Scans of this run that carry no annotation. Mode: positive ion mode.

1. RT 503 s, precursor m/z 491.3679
[95.0788]=6;
[134.0631]=6;
[184.0699]=7;
[185.1177]=6;
[216.9303]=10;
[245.1458]=6;
[375.2921]=6;
[488.4505]=7;
[489.3895]=52;
[491.3652]=100

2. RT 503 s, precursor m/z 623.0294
[331.9523]=12;
[393.9657]=16;
[413.9724]=18;
[415.9710]=16;
[455.9862]=21;
[475.9931]=29;
[477.9862]=38;
[540.0041]=100;
[558.0101]=37;
[623.0321]=82

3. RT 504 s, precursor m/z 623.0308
[351.9597]=17;
[393.9718]=35;
[413.9767]=21;
[415.9727]=23;
[455.9825]=19;
[475.9925]=28;
[477.9868]=39;
[540.0054]=100;
[558.0145]=38;
[623.0310]=83

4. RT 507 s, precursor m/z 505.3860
[184.0664]=9;
[184.8907]=14;
[207.0985]=9;
[234.9653]=7;
[465.3731]=8;
[502.3829]=11;
[502.4405]=10;
[503.3570]=22;
[503.4116]=67;
[505.3834]=100

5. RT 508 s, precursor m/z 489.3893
[135.1159]=5;
[158.9683]=5;
[321.1404]=5;
[369.3364]=7;
[486.4832]=6;
[487.2833]=7;
[487.3600]=15;
[487.4050]=25;
[487.5044]=7;
[489.3880]=100

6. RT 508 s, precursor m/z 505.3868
[184.8844]=10;
[256.3030]=13;
[284.3248]=7;
[445.2780]=7;
[463.3153]=9;
[465.3304]=9;
[470.4016]=8;
[502.4445]=8;
[503.4048]=64;
[505.3870]=100

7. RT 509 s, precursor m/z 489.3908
[163.1260]=4;
[184.8913]=6;
[203.1813]=5;
[375.2603]=6;
[451.3112]=6;
[472.3260]=6;
[486.5072]=7;
[487.3003]=5;
[487.3785]=16;
[489.3907]=100

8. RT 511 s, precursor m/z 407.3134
[125.0001]=11;
[135.0066]=5;
[135.1107]=5;
[184.0744]=100;
[185.0791]=10;
[264.2694]=53;
[265.2800]=6;
[405.3441]=8

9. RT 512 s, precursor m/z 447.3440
[107.9819]=7;
[141.0932]=7;
[177.1423]=6;
[203.1805]=6;
[444.4447]=6;
[445.2593]=9;
[445.3012]=14;
[445.3712]=26;
[445.4550]=8;
[447.3415]=100

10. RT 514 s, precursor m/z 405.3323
[125.0002]=7;
[135.0063]=4;
[184.0745]=100;
[185.0800]=11;
[264.2636]=36;
[265.2761]=11;
[403.2932]=5;
[403.3322]=9;
[405.3356]=27

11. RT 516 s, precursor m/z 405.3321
[96.0853]=6;
[113.0960]=4;
[125.0024]=19;
[184.0171]=5;
[184.0726]=100;
[264.2678]=67;
[265.2665]=6;
[272.2139]=4;
[403.2977]=4;
[403.3391]=15

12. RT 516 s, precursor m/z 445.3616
[129.0543]=6;
[175.0290]=7;
[184.0683]=10;
[184.8895]=6;
[217.9613]=6;
[416.3501]=8;
[429.3814]=7;
[430.3951]=6;
[443.3272]=13;
[445.3612]=100

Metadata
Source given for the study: animalia
Mass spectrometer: maXis
Preparation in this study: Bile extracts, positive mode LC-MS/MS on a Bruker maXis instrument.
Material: bile
Method: positive mode LC-MS/MS, maXis
Title: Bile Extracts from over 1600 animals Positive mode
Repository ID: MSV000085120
